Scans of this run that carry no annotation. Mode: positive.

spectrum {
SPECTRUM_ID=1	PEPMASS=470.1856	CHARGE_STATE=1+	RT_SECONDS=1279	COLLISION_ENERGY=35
|| m/z || Intensität ||
|| 424.0682 || 100 ||
|| 378.0788 || 16 ||
|| 276.0521 || 9 ||
|| 337.9439 || 9 ||
|| 423.4659 || 8 ||
|| 261.8563 || 6 ||
|| 335.9428 || 4 ||
}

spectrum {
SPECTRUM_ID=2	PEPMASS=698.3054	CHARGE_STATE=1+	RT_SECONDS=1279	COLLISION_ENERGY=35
|| m/z || Intensität ||
|| 680.3335 || 100 ||
|| 220.9928 || 66 ||
|| 568.8268 || 52 ||
|| 497.9334 || 44 ||
|| 528.8276 || 39 ||
|| 498.5388 || 22 ||
|| 417.8763 || 22 ||
|| 461.1384 || 15 ||
}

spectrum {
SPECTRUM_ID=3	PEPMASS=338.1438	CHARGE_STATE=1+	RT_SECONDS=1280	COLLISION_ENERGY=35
|| m/z || Intensität ||
|| 130.0441 || 100 ||
|| 291.8957 || 51 ||
|| 208.8734 || 7 ||
}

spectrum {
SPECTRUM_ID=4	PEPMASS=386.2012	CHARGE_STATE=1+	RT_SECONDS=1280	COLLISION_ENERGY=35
|| m/z || Intensität ||
|| 295.0489 || 100 ||
|| 258.7905 || 62 ||
|| 114.9545 || 16 ||
|| 240.9948 || 11 ||
|| 178.1438 || 11 ||
|| 208.9910 || 11 ||
|| 362.2529 || 10 ||
|| 367.9778 || 10 ||
|| 341.3309 || 9 ||
|| 239.0566 || 7 ||
|| 357.9188 || 7 ||
|| 328.2211 || 6 ||
|| 123.0800 || 5 ||
|| 326.2135 || 5 ||
|| 313.8388 || 4 ||
|| 356.7022 || 4 ||
}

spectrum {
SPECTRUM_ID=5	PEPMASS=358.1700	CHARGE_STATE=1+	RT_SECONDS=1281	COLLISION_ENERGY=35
|| m/z || Intensität ||
|| 294.9039 || 100 ||
|| 340.7958 || 38 ||
|| 258.8774 || 28 ||
|| 208.9249 || 12 ||
|| 340.0361 || 10 ||
|| 114.9946 || 6 ||
|| 257.9325 || 5 ||
}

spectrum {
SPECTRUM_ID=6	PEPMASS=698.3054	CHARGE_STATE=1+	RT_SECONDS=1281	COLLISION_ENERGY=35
|| m/z || Intensität ||
|| 652.1287 || 100 ||
|| 497.8911 || 65 ||
|| 436.1830 || 26 ||
|| 569.3666 || 24 ||
|| 680.4606 || 16 ||
}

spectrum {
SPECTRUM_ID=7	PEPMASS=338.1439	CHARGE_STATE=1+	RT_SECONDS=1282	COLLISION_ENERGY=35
|| m/z || Intensität ||
|| 129.9456 || 100 ||
|| 291.9632 || 45 ||
|| 208.8821 || 7 ||
|| 291.3242 || 7 ||
}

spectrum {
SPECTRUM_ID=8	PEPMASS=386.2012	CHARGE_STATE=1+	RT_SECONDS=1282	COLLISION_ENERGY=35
|| m/z || Intensität ||
|| 294.9321 || 100 ||
|| 258.7566 || 47 ||
|| 115.0024 || 27 ||
|| 277.0853 || 14 ||
|| 178.1409 || 13 ||
|| 208.8026 || 13 ||
|| 368.4250 || 11 ||
|| 281.3150 || 9 ||
|| 276.2045 || 8 ||
|| 357.8157 || 8 ||
|| 340.3304 || 7 ||
|| 341.3873 || 7 ||
|| 315.2879 || 7 ||
|| 179.0119 || 6 ||
|| 241.0015 || 5 ||
|| 239.2337 || 4 ||
|| 117.9285 || 4 ||
}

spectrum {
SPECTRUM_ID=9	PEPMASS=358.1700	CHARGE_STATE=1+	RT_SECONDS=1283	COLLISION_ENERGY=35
|| m/z || Intensität ||
|| 294.9656 || 100 ||
|| 340.9236 || 39 ||
|| 258.8827 || 37 ||
|| 294.2251 || 18 ||
|| 340.0887 || 13 ||
|| 209.0243 || 12 ||
|| 114.9930 || 8 ||
}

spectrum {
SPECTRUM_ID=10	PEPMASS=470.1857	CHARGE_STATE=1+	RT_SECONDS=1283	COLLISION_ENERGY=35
|| m/z || Intensität ||
|| 424.0372 || 100 ||
|| 378.0489 || 19 ||
|| 276.0821 || 8 ||
|| 337.9727 || 5 ||
|| 335.9771 || 5 ||
}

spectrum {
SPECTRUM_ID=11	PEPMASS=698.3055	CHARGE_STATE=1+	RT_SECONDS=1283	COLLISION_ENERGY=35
|| m/z || Intensität ||
|| 372.3206 || 100 ||
|| 497.9744 || 94 ||
|| 271.9478 || 52 ||
|| 541.6773 || 44 ||
|| 606.1765 || 44 ||
|| 401.1461 || 34 ||
|| 533.1639 || 12 ||
}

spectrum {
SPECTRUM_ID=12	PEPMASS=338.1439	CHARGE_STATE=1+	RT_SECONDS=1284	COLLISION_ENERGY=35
|| m/z || Intensität ||
|| 129.9750 || 100 ||
|| 291.9548 || 41 ||
|| 208.8394 || 6 ||
|| 291.3078 || 4 ||
}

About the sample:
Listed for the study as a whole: Petroselinum crispum, blank sample
Acquired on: LTQ-FT (Thermo Fisher Scientific)
Sample: cultivar: Paramount; tissue: root; treatment: cultivation shelf grown, 34S labeled; organism: Petroselinum crispum
Data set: LC-MS analysis of parsley
Repository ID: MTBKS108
